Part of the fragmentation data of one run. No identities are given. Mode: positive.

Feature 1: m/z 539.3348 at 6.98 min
FAINT (≤ 10 %): m/z 118.9208, 132.0747, 133.0841, 319.1027, 462.2975, 496.3465, 497.5585, 503.3166, 521.3854
INTENSE (> 40 %): m/z 539.3314

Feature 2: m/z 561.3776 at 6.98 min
FAINT (≤ 10 %): m/z 205.1887, 258.1591, 310.3207, 404.3095, 411.3182, 511.3730, 527.3152, 558.2832, 559.3845
INTENSE (> 40 %): m/z 561.3766

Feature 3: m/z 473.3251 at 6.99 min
FAINT (≤ 10 %): m/z 121.0635, 144.0785, 277.1503, 297.1765, 307.1163, 342.0956, 363.1727, 419.2361, 420.2331
INTENSE (> 40 %): m/z 473.3244

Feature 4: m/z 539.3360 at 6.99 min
FAINT (≤ 10 %): m/z 101.0591, 199.0984, 327.2295, 378.9926, 434.1446, 476.3004, 505.2962, 537.4007
MODERATE (10–40 %): m/z 273.2268
INTENSE (> 40 %): m/z 539.3349

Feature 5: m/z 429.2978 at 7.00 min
FAINT (≤ 10 %): m/z 109.0995, 133.0768, 135.0782, 323.2375, 342.2487, 381.3135, 408.9514, 427.2994
MODERATE (10–40 %): m/z 427.3251
INTENSE (> 40 %): m/z 429.2953

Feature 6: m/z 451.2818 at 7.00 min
FAINT (≤ 10 %): m/z 137.0438, 230.1557, 302.2191, 325.9293, 331.2195, 339.2191, 348.1579, 387.2445
INTENSE (> 40 %): m/z 449.3013, 451.2833

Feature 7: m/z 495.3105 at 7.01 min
FAINT (≤ 10 %): m/z 135.0767, 155.9913, 184.0765, 197.0787, 343.7939, 349.2364, 417.3281, 463.7506
MODERATE (10–40 %): m/z 493.3318
INTENSE (> 40 %): m/z 495.3106

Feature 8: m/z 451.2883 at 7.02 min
FAINT (≤ 10 %): m/z 121.0950, 164.0618, 191.1617, 272.1348, 280.2670, 352.6921, 360.3030, 431.3540
INTENSE (> 40 %): m/z 449.3043, 451.2834

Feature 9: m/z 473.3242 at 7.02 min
FAINT (≤ 10 %): m/z 160.1244, 199.1179, 217.0771, 307.0592, 387.9226, 420.3127, 453.2962, 457.3149
MODERATE (10–40 %): m/z 455.3324
INTENSE (> 40 %): m/z 473.3243

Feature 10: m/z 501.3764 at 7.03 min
FAINT (≤ 10 %): m/z 90.0628, 177.0942, 305.1331, 323.1497, 355.2330, 429.2486, 482.3494, 498.3143, 499.3639
INTENSE (> 40 %): m/z 501.3801

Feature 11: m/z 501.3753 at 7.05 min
FAINT (≤ 10 %): m/z 128.0589, 135.0078, 197.9955, 301.1652, 305.1577, 359.0946, 411.3765, 499.3400
MODERATE (10–40 %): m/z 95.0898
INTENSE (> 40 %): m/z 501.3816

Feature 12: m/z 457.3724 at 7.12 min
MODERATE (10–40 %): m/z 172.0848, 189.1089, 191.1871, 419.3100, 421.3484, 428.2564, 440.3660, 441.2332
INTENSE (> 40 %): m/z 439.3581, 455.3512

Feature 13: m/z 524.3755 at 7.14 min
FAINT (≤ 10 %): m/z 104.1073, 166.0709, 278.2284, 349.0681, 349.2520, 500.6969, 507.3525
MODERATE (10–40 %): m/z 341.3018
INTENSE (> 40 %): m/z 184.0745, 524.3711

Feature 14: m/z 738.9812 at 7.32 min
MODERATE (10–40 %): m/z 100.0722, 133.0889, 283.1613, 295.0111, 309.1931, 609.3554, 716.6902, 719.1647, 736.4866
INTENSE (> 40 %): m/z 738.9834

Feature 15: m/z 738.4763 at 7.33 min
FAINT (≤ 10 %): m/z 124.0811, 177.1089, 235.1470, 312.2514, 483.3597, 735.4587
MODERATE (10–40 %): m/z 735.5256, 735.9969, 736.5270
INTENSE (> 40 %): m/z 738.4745

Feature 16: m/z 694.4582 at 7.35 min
FAINT (≤ 10 %): m/z 215.1138, 382.0177, 692.5205
MODERATE (10–40 %): m/z 231.1238, 571.3371, 659.3594, 691.4819, 692.4728
INTENSE (> 40 %): m/z 184.0718, 694.4517

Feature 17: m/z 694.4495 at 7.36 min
FAINT (≤ 10 %): m/z 117.0917, 135.1080, 221.1375, 254.1813, 587.1758
MODERATE (10–40 %): m/z 184.0737, 691.4974, 691.9507, 692.4587
INTENSE (> 40 %): m/z 694.4557

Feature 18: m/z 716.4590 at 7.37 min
FAINT (≤ 10 %): m/z 89.0611, 131.0717, 155.1030, 234.1447, 274.1140, 441.8156, 655.3698, 670.3903, 706.4733
INTENSE (> 40 %): m/z 716.4646

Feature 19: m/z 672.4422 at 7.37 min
FAINT (≤ 10 %): m/z 99.0253, 301.1782, 536.9692
MODERATE (10–40 %): m/z 89.0623, 177.1092, 184.0739, 243.1541, 489.3640, 670.4602
INTENSE (> 40 %): m/z 672.4332

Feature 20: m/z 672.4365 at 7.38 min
FAINT (≤ 10 %): m/z 234.1265, 359.2017, 489.3597, 505.3097, 595.3474, 640.7685, 669.9507, 670.4683
MODERATE (10–40 %): m/z 669.4241
INTENSE (> 40 %): m/z 672.4359

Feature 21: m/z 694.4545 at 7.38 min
FAINT (≤ 10 %): m/z 133.0852, 233.0711, 417.3260, 604.2840, 608.3909
MODERATE (10–40 %): m/z 185.0700, 691.4980, 692.4767
INTENSE (> 40 %): m/z 184.0735, 694.4504

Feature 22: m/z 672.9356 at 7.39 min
MODERATE (10–40 %): m/z 89.0596, 184.0788, 213.1230, 289.7385, 360.0903, 371.2507, 486.2682, 669.9510, 670.4499
INTENSE (> 40 %): m/z 672.9329

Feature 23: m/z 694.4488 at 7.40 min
MODERATE (10–40 %): m/z 199.1243, 201.9882, 217.1584, 265.1701, 389.3394, 568.8844, 691.4911, 692.4786
INTENSE (> 40 %): m/z 184.0710, 694.4503

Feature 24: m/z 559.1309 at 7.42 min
FAINT (≤ 10 %): m/z 84.0882, 144.1115, 223.0587, 247.1567, 287.0120, 301.1898, 301.2157, 499.3235, 540.3859
INTENSE (> 40 %): m/z 559.1304

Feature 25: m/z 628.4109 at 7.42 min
FAINT (≤ 10 %): m/z 155.1042, 188.0965, 210.1140, 320.2480, 401.0507, 454.3141, 625.9118, 625.9343
MODERATE (10–40 %): m/z 570.1810
INTENSE (> 40 %): m/z 628.4077

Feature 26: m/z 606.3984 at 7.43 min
FAINT (≤ 10 %): m/z 133.0858, 278.1508, 307.1724, 320.1747, 597.4201, 603.8904
MODERATE (10–40 %): m/z 221.1377, 603.4475, 603.9401
INTENSE (> 40 %): m/z 606.3950

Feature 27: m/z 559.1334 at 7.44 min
FAINT (≤ 10 %): m/z 77.0605, 124.9982, 177.1115, 275.2788, 286.0043, 339.1205, 359.0792
MODERATE (10–40 %): m/z 269.0056, 287.0198
INTENSE (> 40 %): m/z 559.1355

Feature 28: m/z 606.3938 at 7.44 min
FAINT (≤ 10 %): m/z 85.0974, 165.0971, 166.0887, 225.2636, 436.3885, 603.3865, 603.4450, 604.3427
MODERATE (10–40 %): m/z 603.9137
INTENSE (> 40 %): m/z 606.3924

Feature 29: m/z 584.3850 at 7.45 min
FAINT (≤ 10 %): m/z 133.0871, 142.0907, 155.0971, 177.1194, 217.8827, 232.9277, 239.0958, 461.2708, 573.3781
INTENSE (> 40 %): m/z 584.3798

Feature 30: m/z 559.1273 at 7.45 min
FAINT (≤ 10 %): m/z 89.0587, 276.1541, 313.9780, 412.2682, 538.3525, 551.3681, 557.2197
MODERATE (10–40 %): m/z 207.1034, 556.8535
INTENSE (> 40 %): m/z 559.1300
